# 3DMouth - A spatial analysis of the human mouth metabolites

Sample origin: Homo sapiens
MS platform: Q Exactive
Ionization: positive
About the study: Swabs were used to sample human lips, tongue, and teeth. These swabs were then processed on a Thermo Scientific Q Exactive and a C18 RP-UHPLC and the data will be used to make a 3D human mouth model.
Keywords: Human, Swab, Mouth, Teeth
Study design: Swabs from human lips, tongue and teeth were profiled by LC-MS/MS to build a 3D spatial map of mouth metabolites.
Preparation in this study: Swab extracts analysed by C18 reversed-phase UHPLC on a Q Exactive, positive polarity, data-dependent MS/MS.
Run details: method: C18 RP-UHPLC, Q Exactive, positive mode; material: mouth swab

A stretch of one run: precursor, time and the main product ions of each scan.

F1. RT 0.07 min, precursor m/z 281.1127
238.0942 74
237.0867 382
220.0825 104
219.0761 999
200.2034 24
194.1020 31
193.0968 232
193.0630 40
175.0498 136
149.0720 34
149.0243 28
147.0570 105
121.0773 27
107.0705 288
89.0602 300

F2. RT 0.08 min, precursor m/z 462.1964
432.2006 72
431.1979 379
356.3834 63
287.9126 68
260.1070 57
215.0943 282
173.0824 95
155.0702 999
129.0560 57
113.0612 64
111.0449 133
101.9813 54
85.0941 52

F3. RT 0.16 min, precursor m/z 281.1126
264.8763 115
259.8941 702
257.8793 92
254.8918 81
253.8848 250
249.9120 84
241.8873 315
237.0872 390
236.8780 532
231.8992 999
229.9066 72
226.8976 234
220.0815 65
219.0759 878
215.9046 105
213.8910 254
208.8827 395
193.0997 306
175.0525 227
147.0564 91
107.0716 220
89.0603 370

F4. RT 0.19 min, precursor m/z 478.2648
478.2647 474
434.2178 292
433.2062 999
341.1904 52
217.1092 95
173.0820 109
155.0700 770
111.0456 57
88.0769 75

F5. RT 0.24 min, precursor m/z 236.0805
236.0806 136
231.9334 173
219.9362 74
214.9263 88
214.0884 47
213.9225 999
203.9385 232
201.9225 231
185.9307 62
183.9120 201
173.0830 51
169.9328 255
163.0298 62
155.0704 136
111.0457 49
90.9777 42
84.9611 45

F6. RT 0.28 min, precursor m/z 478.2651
434.1391 77
381.1137 27
359.0054 222
328.8493 21
316.9964 22
289.2123 225
275.0486 97
232.0284 24
214.9649 43
202.1465 249
177.1328 40
176.1280 999
167.1250 33
158.1177 353
158.0493 20
145.0503 20
127.0399 34
115.0959 34
114.0916 407
100.0767 44
97.0293 25
85.0295 106

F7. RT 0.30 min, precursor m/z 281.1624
246.1889 138
245.1857 999
158.1174 145
115.0949 35
114.0915 519

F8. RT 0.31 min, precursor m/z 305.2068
305.2068 332
203.1499 97
202.1437 999
175.1176 61
174.1124 595
130.0877 101
114.0923 29
112.0773 73
100.0770 96

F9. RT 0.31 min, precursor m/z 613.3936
290.2150 72
289.2117 483
159.1208 84
158.1174 999
114.0915 331

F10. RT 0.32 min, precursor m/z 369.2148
369.2145 166
290.2149 41
289.2117 258
245.1856 75
240.1170 272
239.1234 139
238.1201 999
203.1471 28
202.1435 247
196.0910 24
194.0941 116
177.1314 67
176.1279 792
159.1211 28
158.1174 324
132.1018 34
114.0915 184

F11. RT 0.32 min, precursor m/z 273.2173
273.2167 771
186.1487 145
159.1208 42
158.1174 560
143.1260 73
142.1225 687
122.9246 86
115.0948 72
114.0915 999
100.0760 57
84.0812 22

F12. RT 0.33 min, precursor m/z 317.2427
317.2403 423
187.1521 64
186.1487 488
159.1209 115
158.1174 999
143.1261 25
142.1225 237
116.1071 26
115.0948 49
114.0915 605
112.8959 48
100.0760 22
84.0812 20

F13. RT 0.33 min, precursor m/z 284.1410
247.1913 104
246.1889 367
245.1857 999
180.0995 22
159.1209 39
158.1175 177
152.0565 35
115.0949 104
114.0916 697

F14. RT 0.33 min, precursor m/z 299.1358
299.1360 999
282.8539 9
239.9236 17
201.9669 14
196.8776 42
196.0973 27
196.0762 21
186.9142 12
180.9041 126
170.1548 20
169.9880 15
168.1407 14
164.9334 20
158.1175 195
123.1180 11
115.0960 12
114.8934 64
114.0916 204
112.8959 133
102.0927 16
96.9222 70
84.0816 9

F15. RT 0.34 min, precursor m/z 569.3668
290.2151 153
289.2118 999
267.1676 60
246.1889 26
245.1857 235
176.1282 50
159.1208 69
158.1175 849
115.0949 55
114.8932 23
114.0916 916
112.8959 68

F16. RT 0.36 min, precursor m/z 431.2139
431.2139 107
365.1049 73
300.1200 66
290.2154 24
289.2116 133
267.0451 44
245.1859 34
217.1065 28
203.1470 53
202.1436 392
177.1314 103
176.1280 999
173.0806 40
158.1174 207
155.0701 184
114.0915 117
111.0443 26

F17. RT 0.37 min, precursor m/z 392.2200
392.2207 75
290.2154 22
289.2118 127
267.1675 37
262.1295 36
261.1264 197
217.1000 47
203.1469 34
202.1436 259
177.1315 101
176.1280 999
167.0338 27
159.1212 25
158.1175 244
150.0267 47
149.0233 302
114.0915 139

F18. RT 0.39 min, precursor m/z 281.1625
246.1890 146
245.1857 999
158.1175 145
115.0949 32
114.0916 532

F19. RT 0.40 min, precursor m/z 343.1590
246.1890 168
245.1857 999
158.1175 148
115.0950 32
114.0916 447

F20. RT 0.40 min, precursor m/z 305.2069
305.2067 159
257.0762 26
243.0432 28
235.0203 45
231.0431 94
203.1470 139
202.1436 999
179.0482 40
177.0326 75
175.1160 44
174.1123 439
162.0217 24
131.0452 32
130.0862 106
130.0499 220
114.0915 76
112.0759 74
100.0760 191
84.0449 263
76.0399 43

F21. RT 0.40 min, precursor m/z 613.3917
356.0753 23
355.0735 118
290.2150 140
289.2117 999
288.0648 22
235.0203 59
232.0459 24
231.0430 208
211.0202 29
209.0045 24
199.0711 28
179.0484 24
177.0327 113
159.1209 60
158.1174 756
131.0450 36
130.0499 53
114.0915 220

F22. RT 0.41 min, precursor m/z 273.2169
273.2167 738
186.1487 137
167.0336 24
159.1208 22
158.1174 239
143.1261 73
142.1226 795
121.0285 47
115.0949 70
114.0915 999
100.0760 44
84.0812 21

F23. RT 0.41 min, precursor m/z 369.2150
369.2147 209
290.2151 43
289.2118 282
245.1856 204
240.1171 259
239.1235 126
238.1202 999
203.1470 22
202.1436 253
196.0910 25
194.0942 103
177.1315 65
176.1280 835
159.1214 21
158.1175 338
132.1019 27
114.0916 224

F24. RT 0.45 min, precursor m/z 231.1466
174.0839 37
173.0808 418
159.1210 52
158.1175 553
155.0702 145
130.0863 792
129.0546 65
128.1071 113
115.0951 68
114.0916 999
113.0838 184
111.0443 125
102.0916 66
101.0601 59
100.0761 97
88.0762 123
85.0289 108
84.0812 24
83.0497 58

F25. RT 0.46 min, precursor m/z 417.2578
417.2594 346
289.2170 62
245.1892 56
173.0809 490
167.1227 582
159.1210 110
158.1175 999
155.0723 126
129.0556 44
115.0963 50
114.0916 591
111.0454 45

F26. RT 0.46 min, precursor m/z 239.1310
239.1308 999
236.1031 23
223.1065 9
219.0764 19
205.0972 21
193.0970 91
177.1015 9
161.0706 10
158.1175 104
149.0711 18
136.0758 17
127.0124 44
126.1278 15
126.0187 19
125.0154 199
115.1187 25
114.1155 396
114.0917 175
113.1076 361
98.0842 9
89.0602 12
85.0766 21

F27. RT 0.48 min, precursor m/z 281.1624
246.1889 140
245.1857 999
158.1174 148
115.0948 41
114.0915 616

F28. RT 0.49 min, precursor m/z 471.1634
471.1619 999
369.0356 58
289.2169 138
289.1241 60
167.1239 148
158.1190 86
114.0926 234
84.0457 57
76.9225 54

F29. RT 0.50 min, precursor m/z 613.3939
355.0737 31
290.2148 161
289.2118 999
231.0431 42
159.1213 50
158.1175 744
114.0916 219

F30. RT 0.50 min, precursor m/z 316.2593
316.2591 999
288.2280 40
272.2325 25
229.1907 15
201.1595 23
186.1488 77
185.1646 48
159.1209 66
158.1174 678
157.1335 42
145.1095 39
142.1225 39
141.1383 34
116.1071 76
115.0947 41
114.0915 607
84.0813 20
